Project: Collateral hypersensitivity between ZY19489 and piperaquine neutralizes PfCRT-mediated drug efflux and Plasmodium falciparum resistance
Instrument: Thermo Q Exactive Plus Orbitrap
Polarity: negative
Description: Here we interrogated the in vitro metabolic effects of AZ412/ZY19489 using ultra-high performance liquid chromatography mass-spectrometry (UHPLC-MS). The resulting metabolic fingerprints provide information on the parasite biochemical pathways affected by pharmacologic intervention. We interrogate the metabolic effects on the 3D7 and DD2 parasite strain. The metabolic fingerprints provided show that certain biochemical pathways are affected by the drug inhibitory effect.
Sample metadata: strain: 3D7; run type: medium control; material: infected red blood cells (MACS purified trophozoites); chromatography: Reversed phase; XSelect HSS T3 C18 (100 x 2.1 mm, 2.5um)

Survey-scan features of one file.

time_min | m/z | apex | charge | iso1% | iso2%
19.77 | 611.539 | 7.3e4 | - | - | -
19.77 | 419.257 | 6.6e4 | - | - | -
19.77 | 285.227 | 6.6e4 | - | - | -
19.77 | 385.345 | 6.5e4 | - | - | -
19.77 | 636.533 | 6.1e4 | - | - | -
19.78 | 387.329 | 6.3e5 | 1 | 17 | 96
19.78 | 653.622 | 1.9e5 | 1 | 43 | -
19.78 | 372.276 | 1.4e5 | - | - | -
19.78 | 515.369 | 1.1e5 | - | - | -
19.78 | 364.281 | 8.1e4 | - | - | -
19.78 | 597.523 | 7.9e4 | - | - | -
19.79 | 403.274 | 5.5e5 | 1 | 18 | 26
19.79 | 265.181 | 3.0e5 | 1 | 18 | -
19.79 | 427.319 | 2.5e5 | 1 | 25 | -
19.79 | 543.364 | 1.1e5 | - | - | -
19.79 | 311.187 | 1.0e5 | - | - | -
19.79 | 345.232 | 1.0e5 | - | - | -
19.79 | 440.358 | 9.9e4 | - | - | -
19.79 | 322.198 | 7.2e4 | - | - | -
19.79 | 356.318 | 6.5e4 | - | - | -
19.80 | 351.224 | 2.5e5 | - | - | -
19.80 | 329.209 | 9.7e4 | - | - | -
19.81 | 487.301 | 2.3e5 | 1 | 25 | -
19.81 | 486.305 | 9.9e4 | - | - | -
19.81 | 445.309 | 8.3e4 | - | - | -
19.81 | 463.283 | 8.2e4 | - | - | -
19.81 | 374.275 | 6.4e4 | - | - | -
19.81 | 400.319 | 6.1e4 | - | - | -
19.82 | 263.213 | 3.2e5 | - | - | -
19.82 | 342.266 | 1.1e5 | - | - | -
19.82 | 293.177 | 6.8e4 | - | - | -
19.82 | 277.193 | 6.2e4 | - | - | -
19.82 | 299.190 | 6.1e4 | - | - | -
19.83 | 421.272 | 3.7e5 | 1 | 27 | -
19.83 | 346.203 | 3.5e5 | 1 | 19 | -
19.83 | 410.256 | 2.8e5 | 1 | 24 | -
19.83 | 314.235 | 2.7e5 | - | - | -
19.83 | 328.250 | 2.1e5 | - | - | -
19.83 | 290.190 | 2.1e5 | - | - | -
19.83 | 523.413 | 1.8e5 | - | - | -
19.83 | 471.362 | 1.4e5 | - | - | -
19.83 | 413.275 | 8.2e4 | - | - | -
19.83 | 375.251 | 7.1e4 | - | - | -
19.83 | 251.166 | 6.7e4 | - | - | -
19.83 | 390.224 | 6.5e4 | - | - | -
19.83 | 258.208 | 6.3e4 | - | - | -
19.83 | 394.308 | 6.3e4 | - | - | -
19.84 | 386.212 | 2.4e5 | 1 | 25 | 32
19.84 | 377.246 | 1.1e5 | - | - | -
19.84 | 484.377 | 7.8e4 | - | - | -
19.85 | 369.277 | 6.9e5 | 1 | 21 | -
19.85 | 283.192 | 8.1e4 | - | - | -
19.85 | 309.204 | 7.4e4 | - | - | -
19.85 | 311.198 | 6.3e4 | - | - | -
19.86 | 401.259 | 6.3e5 | 1 | 19 | 29
19.86 | 317.201 | 5.7e5 | 1 | 15 | 33
19.86 | 479.387 | 3.8e5 | 1 | 33 | -
19.86 | 313.251 | 3.5e5 | 1 | 18 | -
19.86 | 390.267 | 3.3e5 | 1 | 19 | -
19.86 | 365.282 | 2.3e5 | - | - | -
19.86 | 421.249 | 1.2e5 | - | - | -
19.86 | 413.259 | 1.0e5 | - | - | -
19.86 | 455.342 | 7.5e4 | - | - | -
19.86 | 321.214 | 6.3e4 | - | - | -
19.87 | 256.192 | 4.6e5 | 1 | 18 | -
19.87 | 279.245 | 4.3e5 | 1 | 20 | -
19.87 | 426.324 | 1.6e5 | - | - | -
19.87 | 485.397 | 1.3e5 | - | - | -
19.87 | 426.307 | 8.8e4 | - | - | -
19.87 | 475.355 | 8.5e4 | - | - | -
19.87 | 413.339 | 8.0e4 | - | - | -
19.87 | 455.350 | 7.2e4 | - | - | -
19.87 | 307.156 | 6.5e4 | - | - | -
19.87 | 316.229 | 6.4e4 | - | - | -
19.88 | 512.408 | 2.5e5 | 1 | 29 | -
19.88 | 338.235 | 2.3e5 | - | - | -
19.88 | 514.423 | 1.3e5 | - | - | -
19.88 | 491.314 | 6.6e4 | - | - | -
19.88 | 494.397 | 6.4e4 | - | - | -
19.89 | 429.326 | 4.0e5 | 1 | 25 | 29
19.89 | 624.534 | 3.6e5 | 1 | 39 | -
19.89 | 511.376 | 2.4e5 | 1 | 28 | -
19.89 | 334.209 | 1.3e5 | - | - | -
19.89 | 426.251 | 1.3e5 | - | - | -
19.89 | 596.466 | 1.1e5 | - | - | -
19.89 | 501.392 | 1.0e5 | - | - | -
19.89 | 581.419 | 7.3e4 | - | - | -
19.89 | 499.377 | 7.2e4 | - | - | -
19.89 | 557.491 | 7.2e4 | - | - | -
19.89 | 298.164 | 6.1e4 | - | - | -
19.90 | 513.392 | 6.9e5 | 1 | 32 | -
19.90 | 326.165 | 6.6e5 | 1 | 14 | -
19.90 | 312.180 | 5.5e5 | 1 | 16 | -
19.90 | 483.343 | 3.9e5 | 1 | 26 | -
19.90 | 288.135 | 2.0e5 | - | - | -
19.90 | 291.198 | 1.8e5 | - | - | -
19.90 | 350.217 | 1.4e5 | - | - | -
19.90 | 525.392 | 1.2e5 | - | - | -
19.90 | 529.387 | 8.5e4 | - | - | -
19.90 | 443.350 | 8.0e4 | - | - | -
19.90 | 349.222 | 7.6e4 | - | - | -
19.90 | 404.270 | 7.4e4 | - | - | -
19.90 | 583.434 | 7.4e4 | - | - | -
19.90 | 528.403 | 7.2e4 | - | - | -
19.90 | 553.424 | 7.1e4 | - | - | -
19.90 | 566.455 | 7.1e4 | - | - | -
19.90 | 600.461 | 6.9e4 | - | - | -
19.90 | 598.445 | 6.2e4 | - | - | -
19.91 | 487.413 | 6.4e5 | 1 | 28 | -
19.91 | 337.251 | 5.1e5 | 1 | 21 | -
19.91 | 562.452 | 4.7e5 | 1 | 34 | -
19.91 | 263.166 | 4.1e5 | 1 | 16 | -
19.91 | 515.407 | 2.5e5 | - | - | -
19.91 | 324.255 | 1.8e5 | - | - | -
19.91 | 402.206 | 1.6e5 | - | - | -
19.91 | 586.481 | 1.3e5 | - | - | -
19.91 | 539.408 | 1.2e5 | - | - | -
19.91 | 584.466 | 1.1e5 | - | - | -
19.91 | 568.434 | 1.0e5 | - | - | -
19.91 | 389.303 | 9.8e4 | - | - | -
19.91 | 496.413 | 9.1e4 | - | - | -
19.91 | 459.345 | 8.3e4 | - | - | -
19.91 | 290.133 | 7.6e4 | - | - | -
19.91 | 445.272 | 6.1e4 | - | - | -
19.91 | 292.205 | 5.5e5 | 1 | 15 | 33
19.91 | 256.229 | 5.4e5 | 1 | 18 | -
19.91 | 567.439 | 4.9e5 | 1 | 32 | -
19.91 | 483.381 | 3.9e5 | 1 | 28 | -
19.91 | 369.313 | 1.7e5 | - | - | -
19.91 | 377.259 | 1.4e5 | - | - | -
19.91 | 582.450 | 1.2e5 | - | - | -
19.91 | 369.248 | 1.0e5 | - | - | -
19.91 | 302.234 | 1.0e5 | - | - | -
19.91 | 344.201 | 9.9e4 | - | - | -
19.91 | 424.308 | 9.7e4 | - | - | -
19.91 | 431.233 | 8.5e4 | - | - | -
19.91 | 464.851 | 7.6e4 | - | - | -
19.91 | 466.848 | 7.2e4 | - | - | -
19.91 | 428.875 | 7.1e4 | - | - | -
19.91 | 474.371 | 7.1e4 | - | - | -
19.91 | 414.206 | 6.6e4 | - | - | -
19.91 | 488.896 | 6.4e4 | - | - | -
19.92 | 279.208 | 6.6e5 | 1 | 17 | -
19.92 | 285.219 | 2.6e5 | - | - | -
19.92 | 531.403 | 2.1e5 | - | - | -
19.92 | 321.196 | 1.2e5 | - | - | -
19.92 | 309.256 | 9.9e4 | - | - | -
19.93 | 503.408 | 2.5e5 | 1 | 33 | -
19.93 | 345.240 | 2.5e5 | - | - | -
19.93 | 470.397 | 2.2e5 | 1 | 28 | -
19.93 | 525.428 | 1.2e5 | - | - | -
19.93 | 433.272 | 1.0e5 | - | - | -
19.93 | 431.314 | 6.9e4 | - | - | -
19.94 | 352.250 | 6.4e5 | 1 | 22 | -
19.94 | 308.224 | 2.5e5 | - | - | -
19.94 | 404.281 | 1.3e5 | - | - | -
19.94 | 617.455 | 9.3e4 | - | - | -
19.94 | 419.270 | 8.1e4 | - | - | -
19.94 | 455.277 | 7.3e4 | - | - | -
19.95 | 318.208 | 2.1e5 | - | - | -
19.95 | 388.233 | 1.3e5 | - | - | -
19.95 | 427.355 | 1.3e5 | - | - | -
19.95 | 455.423 | 1.2e5 | - | - | -
19.95 | 405.290 | 9.8e4 | - | - | -
19.95 | 415.355 | 6.7e4 | - | - | -
19.95 | 441.407 | 6.3e4 | - | - | -
19.96 | 336.196 | 3.8e5 | 1 | 19 | 37
19.96 | 397.272 | 3.7e5 | 1 | 21 | -
19.96 | 379.261 | 2.2e5 | - | - | -
19.96 | 365.318 | 1.4e5 | - | - | -
19.96 | 390.243 | 1.4e5 | - | - | -
19.96 | 473.397 | 8.0e4 | - | - | -
19.96 | 406.238 | 7.0e4 | - | - | -
19.96 | 428.222 | 7.0e4 | - | - | -
19.96 | 387.237 | 6.9e4 | - | - | -
19.96 | 445.308 | 6.4e4 | - | - | -
19.97 | 357.196 | 6.4e5 | 1 | 18 | 30
19.97 | 320.224 | 5.6e5 | 1 | 20 | 43
19.97 | 392.246 | 4.5e5 | 1 | 24 | -
19.97 | 439.355 | 3.3e5 | - | - | -
19.97 | 437.303 | 2.8e5 | 1 | 25 | -
19.97 | 389.241 | 2.6e5 | - | - | -
19.97 | 383.329 | 2.0e5 | - | - | -
19.97 | 425.259 | 1.7e5 | - | - | -
19.97 | 366.185 | 1.6e5 | - | - | -
19.97 | 415.238 | 1.3e5 | - | - | -
19.97 | 331.217 | 1.1e5 | - | - | -
19.97 | 433.321 | 8.9e4 | - | - | -
19.97 | 400.327 | 8.9e4 | - | - | -
19.97 | 399.243 | 7.8e4 | - | - | -
19.97 | 420.241 | 6.7e4 | - | - | -
19.98 | 330.208 | 3.3e5 | 1 | 20 | -
19.98 | 388.246 | 1.9e5 | - | - | -
19.98 | 439.282 | 1.5e5 | - | - | -
19.98 | 271.192 | 1.3e5 | - | - | -
19.98 | 477.299 | 9.9e4 | - | - | -
19.98 | 527.444 | 9.4e4 | - | - | -
19.98 | 394.279 | 6.9e4 | - | - | -
19.98 | 315.230 | 6.3e4 | - | - | -
19.99 | 252.197 | 2.6e5 | - | - | -
